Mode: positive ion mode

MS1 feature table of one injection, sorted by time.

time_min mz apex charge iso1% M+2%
17.26 553.547 4.2e1 - - -
17.26 671.626 3.9e1 - - -
17.26 611.631 3.6e1 - - -
17.26 653.680 3.3e1 - - -
17.26 518.472 2.5e1 - - -
17.26 103.956 2.0e1 - - -
17.26 414.270 1.5e1 - - -
17.27 605.578 6.2e1 - - -
17.27 631.583 6.0e1 - - -
17.27 520.475 4.1e1 - - -
17.27 498.900 3.2e1 - - -
17.27 683.624 3.0e1 - - -
17.27 750.725 2.8e1 - - -
17.27 482.464 2.4e1 - - -
17.28 656.602 5.6e1 - - -
17.28 560.506 4.9e1 - - -
17.28 533.473 3.9e1 - - -
17.28 682.612 3.8e1 - - -
17.28 573.504 3.2e1 - - -
17.28 528.550 2.8e1 - - -
17.28 724.685 2.6e1 - - -
17.28 563.521 4.5e1 - - -
17.28 362.922 4.0e1 - - -
17.28 696.643 3.8e1 - - -
17.28 496.482 2.8e1 - - -
17.28 519.470 2.1e1 - - -
17.28 571.610 1.7e1 - - -
17.28 909.790 1.2e1 - - -
17.29 526.536 4.3e1 - - -
17.29 659.614 4.2e1 - - -
17.29 510.496 3.9e1 - - -
17.29 532.478 3.8e1 - - -
17.29 719.720 2.3e1 - - -
17.29 530.835 2.2e1 - - -
17.30 581.574 5.8e1 - - -
17.30 555.566 3.8e1 - - -
17.30 685.638 3.3e1 - - -
17.30 545.470 2.8e1 - - -
17.31 651.647 5.1e1 - - -
17.31 273.164 4.9e1 - - -
17.31 728.698 3.4e1 - - -
17.31 699.656 2.0e1 - - -
17.31 514.531 1.9e1 - - -
17.31 499.497 1.4e1 - - -
17.32 540.539 5.6e1 1 49 -
17.32 642.593 5.0e1 - - -
17.32 722.696 4.2e1 - - -
17.32 537.507 3.8e1 - - -
17.32 556.563 2.8e1 - - -
17.32 802.787 2.8e1 - - -
17.32 625.534 2.7e1 - - -
17.32 146.983 2.6e1 - - -
17.32 537.906 2.5e1 - - -
17.32 457.318 2.1e1 - - -
17.33 651.634 5.6e1 - - -
17.33 670.613 4.4e1 - - -
17.33 629.569 4.4e1 - - -
17.33 229.140 3.7e1 - - -
17.33 701.670 2.9e1 - - -
17.33 605.898 2.5e1 - - -
17.33 506.460 2.3e1 - - -
17.33 507.459 2.3e1 - - -
17.33 433.325 2.1e1 - - -
17.33 687.519 2.1e1 - - -
17.33 774.785 1.6e1 - - -
17.33 515.351 1.5e1 - - -
17.34 649.637 6.2e1 - - -
17.34 600.542 4.7e1 - - -
17.34 625.636 4.3e1 - - -
17.34 487.356 3.8e1 - - -
17.34 573.515 3.3e1 - - -
17.34 521.491 2.2e1 - - -
17.34 339.341 1.7e1 - - -
17.34 561.508 4.2e1 - - -
17.34 496.477 3.5e1 - - -
17.34 217.103 2.0e1 - - -
17.34 527.533 1.9e1 - - -
17.34 513.505 1.6e1 - - -
17.35 579.554 5.9e1 - - -
17.35 534.499 4.7e1 - - -
17.35 469.926 4.4e1 - - -
17.35 547.492 4.1e1 - - -
17.35 455.312 3.6e1 - - -
17.35 401.938 3.5e1 - - -
17.35 634.872 2.9e1 - - -
17.35 756.720 2.4e1 - - -
17.35 702.880 1.7e1 - - -
17.35 569.458 1.6e1 - - -
17.35 485.352 1.2e1 - - -
17.36 710.661 3.7e1 - - -
17.36 598.624 3.5e1 - - -
17.36 671.613 3.4e1 - - -
17.36 683.626 3.3e1 - - -
17.37 623.615 5.9e1 - - -
17.37 656.609 5.0e1 - - -
17.37 589.540 4.9e1 - - -
17.37 577.536 4.7e1 - - -
17.37 673.627 3.9e1 - - -
17.37 558.501 3.1e1 - - -
17.37 523.501 2.8e1 - - -
17.37 556.583 2.5e1 - - -
17.37 619.433 1.8e1 - - -
17.37 497.486 1.7e1 - - -
17.37 365.891 1.3e1 - - -
17.38 645.594 6.0e1 - - -
17.38 682.641 4.9e1 - - -
17.38 730.691 4.5e1 - - -
17.38 597.610 4.5e1 - - -
17.38 537.513 3.4e1 - - -
17.38 182.191 3.4e1 - - -
17.38 146.979 2.7e1 - - -
17.38 625.545 2.5e1 - - -
17.38 717.709 2.3e1 - - -
17.38 959.576 2.1e1 - - -
17.39 563.530 4.3e1 - - -
17.39 659.613 4.1e1 - - -
17.39 667.585 2.7e1 - - -
17.39 462.857 1.4e1 - - -
17.39 667.601 4.0e1 - - -
17.39 521.484 2.4e1 - - -
17.39 673.881 1.9e1 - - -
17.39 559.369 1.2e1 - - -
17.40 647.619 5.9e1 - - -
17.40 614.557 5.4e1 - - -
17.40 524.510 5.2e1 - - -
17.40 666.689 5.2e1 - - -
17.40 548.512 5.2e1 - - -
17.40 601.537 4.9e1 - - -
17.40 686.521 4.5e1 - - -
17.40 583.593 3.6e1 - - -
17.40 726.669 3.5e1 - - -
17.40 669.618 3.4e1 - - -
17.40 508.490 3.0e1 - - -
17.40 576.911 1.4e1 - - -
17.41 631.586 6.0e1 - - -
17.41 522.495 4.2e1 - - -
17.41 730.701 4.2e1 1 63 -
17.41 549.503 3.7e1 - - -
17.41 689.666 3.7e1 - - -
17.41 413.262 3.7e1 - - -
17.41 443.325 3.1e1 - - -
17.41 528.552 2.9e1 - - -
17.41 494.468 2.6e1 - - -
17.41 102.090 2.5e1 - - -
17.41 514.534 2.2e1 - - -
17.41 597.516 2.0e1 - - -
17.41 339.348 1.5e1 - - -
17.42 647.613 6.2e1 - - -
17.42 672.632 6.1e1 - - -
17.42 679.687 4.6e1 - - -
17.42 686.656 4.5e1 - - -
17.42 541.554 2.2e1 - - -
17.42 841.786 1.6e1 - - -
17.43 579.552 6.2e1 - - -
17.43 702.672 5.5e1 - - -
17.43 558.488 3.1e1 - - -
17.44 591.558 5.7e1 - - -
17.44 144.986 5.6e1 - - -
17.44 637.632 5.6e1 - - -
17.44 833.463 4.9e1 - - -
17.44 547.499 4.0e1 - - -
17.44 733.444 3.9e1 - - -
17.44 535.493 3.4e1 - - -
17.44 710.674 2.7e1 - - -
17.44 816.562 2.0e1 - - -
17.44 486.509 1.3e1 - - -
17.44 112.085 1.1e1 - - -
17.45 684.619 4.9e1 - - -
17.45 567.563 4.3e1 - - -
17.45 510.497 4.2e1 - - -
17.45 575.516 3.9e1 - - -
17.45 570.584 3.5e1 - - -
17.45 598.630 3.2e1 - - -
17.45 519.457 2.0e1 - - -
17.45 507.456 1.7e1 - - -
17.45 536.510 5.5e1 - - -
17.45 524.516 5.4e1 - - -
17.45 273.166 5.0e1 - - -
17.45 565.550 4.9e1 - - -
17.45 600.549 4.7e1 - - -
17.45 659.622 4.2e1 - - -
17.45 627.554 3.7e1 - - -
17.45 508.478 3.5e1 - - -
17.46 587.522 4.6e1 - - -
17.46 229.139 3.5e1 - - -
17.47 688.664 5.9e1 - - -
17.47 522.505 3.3e1 - - -
17.47 653.569 3.2e1 - - -
17.47 691.690 2.5e1 - - -
17.47 478.434 2.0e1 - - -
17.48 670.625 5.6e1 - - -
17.48 657.599 3.5e1 - - -
17.48 555.560 3.2e1 - - -
17.48 625.532 3.2e1 - - -
17.48 542.557 3.1e1 - - -
17.48 498.491 2.8e1 - - -
17.48 533.471 2.7e1 - - -
17.48 544.486 2.5e1 - - -
17.48 492.449 2.5e1 - - -
17.48 760.735 2.4e1 - - -
17.48 509.478 2.0e1 - - -
17.48 886.634 1.4e1 - - -
17.49 554.564 6.1e1 - - -
17.49 623.621 6.0e1 - - -
17.49 563.524 4.9e1 - - -
17.49 718.705 4.9e1 - - -
17.49 643.583 3.7e1 - - -
17.49 629.575 3.5e1 - - -
17.49 726.682 3.3e1 - - -
17.49 557.468 2.5e1 - - -
17.49 531.387 2.2e1 - - -
17.49 786.763 1.2e1 - - -
17.50 538.532 5.8e1 - - -
17.50 586.529 4.5e1 - - -
17.50 730.695 4.3e1 - - -
17.50 663.662 4.2e1 - - -
17.50 625.649 4.2e1 - - -
17.50 714.670 3.9e1 - - -
17.50 525.515 3.6e1 - - -
17.50 728.706 3.6e1 - - -
17.50 693.683 3.0e1 - - -
17.50 565.540 5.3e1 - - -
17.50 534.497 5.1e1 - - -
17.50 551.523 4.8e1 - - -
17.50 304.971 3.9e1 - - -
17.50 498.500 2.8e1 - - -
17.50 537.902 2.5e1 - - -
17.50 1221.727 2.3e1 - - -
17.50 1023.648 1.6e1 - - -
17.50 503.428 1.4e1 - - -
17.51 600.540 4.6e1 - - -
17.51 546.495 4.1e1 - - -
17.51 583.587 3.1e1 - - -
17.51 687.657 2.8e1 - - -
17.51 598.523 2.6e1 - - -
17.51 673.868 2.0e1 - - -
17.52 668.637 6.2e1 - - -
17.52 647.622 5.7e1 - - -
17.52 637.634 5.1e1 - - -
17.52 677.667 4.2e1 - - -
17.52 539.530 3.7e1 - - -
17.52 698.656 3.4e1 - - -
17.52 717.695 3.1e1 - - -
17.52 740.681 2.7e1 - - -
17.52 640.686 2.7e1 - - -
17.52 471.339 2.1e1 - - -
17.52 493.441 1.7e1 - - -
17.52 513.527 1.4e1 - - -
17.52 124.087 1.2e1 - - -
17.53 702.671 6.0e1 - - -
17.53 649.642 5.1e1 - - -
17.53 523.497 2.8e1 - - -
17.53 597.502 2.6e1 - - -
17.53 543.471 1.8e1 - - -
17.53 236.978 1.8e1 - - -
17.53 519.470 1.6e1 - - -
17.54 526.526 6.1e1 - - -
17.54 696.656 5.3e1 - - -
17.54 598.620 4.8e1 - - -
17.54 575.524 4.8e1 - - -
17.54 549.517 4.4e1 - - -
17.54 614.564 3.9e1 - - -
17.54 744.710 3.7e1 - - -
17.54 584.600 3.6e1 - - -
17.54 639.662 3.6e1 - - -
17.54 215.127 3.4e1 - - -
17.54 532.475 3.4e1 - - -
17.54 494.473 3.0e1 - - -
17.54 687.642 2.8e1 - - -
17.54 464.415 1.5e1 - - -
17.55 593.569 6.2e1 - - -
17.55 616.577 6.2e1 - - -
17.55 540.543 5.9e1 1 47 -
17.55 536.519 5.4e1 - - -
17.55 570.589 4.5e1 - - -
17.55 643.590 4.5e1 - - -
17.55 698.647 4.1e1 - - -
17.55 720.710 4.1e1 - - -
17.55 675.651 4.0e1 - - -
17.55 823.534 3.1e1 - - -
17.55 545.479 2.5e1 - - -
17.55 519.457 2.4e1 - - -
17.56 561.502 3.7e1 - - -
17.56 583.598 3.6e1 - - -
17.56 547.493 3.1e1 - - -
17.56 682.623 4.4e1 - - -
17.56 614.551 4.2e1 - - -
17.56 533.468 2.9e1 - - -
17.57 577.538 5.0e1 - - -
17.57 629.562 4.5e1 - - -
17.57 182.191 3.6e1 - - -
17.57 657.607 3.5e1 - - -
17.57 541.541 3.0e1 - - -
17.57 476.415 1.1e1 - - -
17.58 647.608 5.3e1 - - -
17.58 658.607 5.2e1 - - -
17.58 546.500 4.3e1 - - -
17.58 625.630 3.7e1 - - -
17.58 500.510 2.2e1 - - -
17.58 419.311 2.0e1 - - -
17.58 557.580 1.4e1 - - -
17.59 554.554 5.8e1 - - -
17.59 186.148 3.0e1 - - -
17.59 102.091 1.8e1 - - -
17.59 442.306 1.7e1 - - -
17.59 609.495 1.5e1 - - -
17.60 581.568 5.3e1 - - -
17.60 732.700 4.1e1 - - -
17.60 567.561 4.0e1 - - -
17.60 572.502 3.8e1 - - -
17.60 773.812 2.9e1 - - -
17.60 326.876 2.8e1 - - -
17.60 705.826 2.1e1 - - -
17.61 102.129 4.8e1 - - -
17.61 617.569 4.3e1 - - -
17.61 413.265 3.8e1 - - -
17.61 587.515 3.5e1 - - -
17.61 338.337 3.0e1 - - -
17.61 197.974 2.2e1 - - -
17.61 532.489 1.9e1 - - -
17.61 530.839 4.6e1 - - -
17.61 186.145 2.8e1 - - -
17.62 129.988 4.8e1 - - -
17.62 462.849 2.5e1 - - -
17.62 217.102 2.0e1 - - -
17.63 643.576 3.2e1 - - -
17.63 494.464 2.1e1 - - -
17.63 576.920 1.6e1 - - -
17.64 938.764 4.8e1 - - -
17.64 666.813 4.4e1 - - -
17.64 508.932 1.9e1 - - -
17.64 944.810 1.5e1 - - -
17.65 1013.811 4.5e1 - - -
17.65 1210.704 3.8e1 - - -
17.65 598.625 2.6e1 - - -
17.65 705.819 1.9e1 - - -
17.66 623.622 4.4e1 - - -
17.66 586.516 3.1e1 - - -
17.66 557.467 2.1e1 - - -
17.66 864.761 1.9e1 - - -
17.67 537.503 2.6e1 - - -
17.67 803.800 2.1e1 - - -
17.67 644.604 5.5e1 - - -
17.67 877.838 5.4e1 - - -
17.67 1022.654 4.9e1 - - -
17.67 1221.742 3.8e1 1 108 -
17.67 553.548 3.3e1 - - -
17.67 1346.696 3.3e1 - - -
17.67 512.518 2.5e1 - - -
17.67 722.421 2.0e1 - - -
17.67 1482.678 2.0e1 - - -
17.67 1315.751 2.0e1 - - -
17.67 854.805 1.9e1 - - -
17.67 1058.775 1.8e1 - - -
17.68 621.595 5.4e1 - - -
17.68 1142.716 5.4e1 - - -
17.68 1149.801 4.9e1 - - -
17.68 658.611 4.8e1 - - -
17.68 1074.731 3.8e1 - - -
17.68 1353.743 3.7e1 - - -
17.68 560.503 3.6e1 - - -
17.68 601.532 3.1e1 - - -
17.68 1217.795 2.9e1 - - -
17.68 1043.792 2.8e1 - - -
17.68 1113.758 2.5e1 - - -
17.68 498.492 2.0e1 - - -
17.69 672.622 5.6e1 - - -
17.69 945.825 5.6e1 - - -
17.69 614.555 4.7e1 - - -
17.69 621.604 4.3e1 - - -
17.69 413.267 3.4e1 - - -
17.69 698.635 2.9e1 - - -
17.69 525.518 2.6e1 - - -
17.69 572.509 2.3e1 - - -
17.69 909.784 2.3e1 - - -
17.69 1007.749 2.1e1 - - -
17.69 975.811 2.1e1 - - -
17.69 804.803 2.0e1 - - -
17.69 1008.771 2.0e1 - - -
17.69 1348.689 1.8e1 - - -
17.69 487.369 1.8e1 - - -
17.70 401.934 5.8e1 - - -
17.70 1246.751 5.5e1 - - -
17.70 609.456 5.4e1 - - -
17.70 537.910 5.3e1 - - -
17.70 877.851 5.1e1 - - -
17.70 635.608 4.9e1 - - -
17.70 1278.700 4.8e1 - - -
17.70 1314.747 4.5e1 - - -
17.70 1450.703 3.3e1 - - -
17.70 584.597 3.0e1 - - -
17.70 1550.658 2.8e1 - - -
17.70 1181.747 2.7e1 - - -
17.70 1242.647 1.7e1 - - -
17.70 1144.764 1.6e1 - - -
17.70 1466.664 1.5e1 - - -
17.71 702.662 6.0e1 - - -
17.71 938.756 6.0e1 - - -
17.71 716.680 5.1e1 - - -
17.71 1074.742 4.8e1 - - -
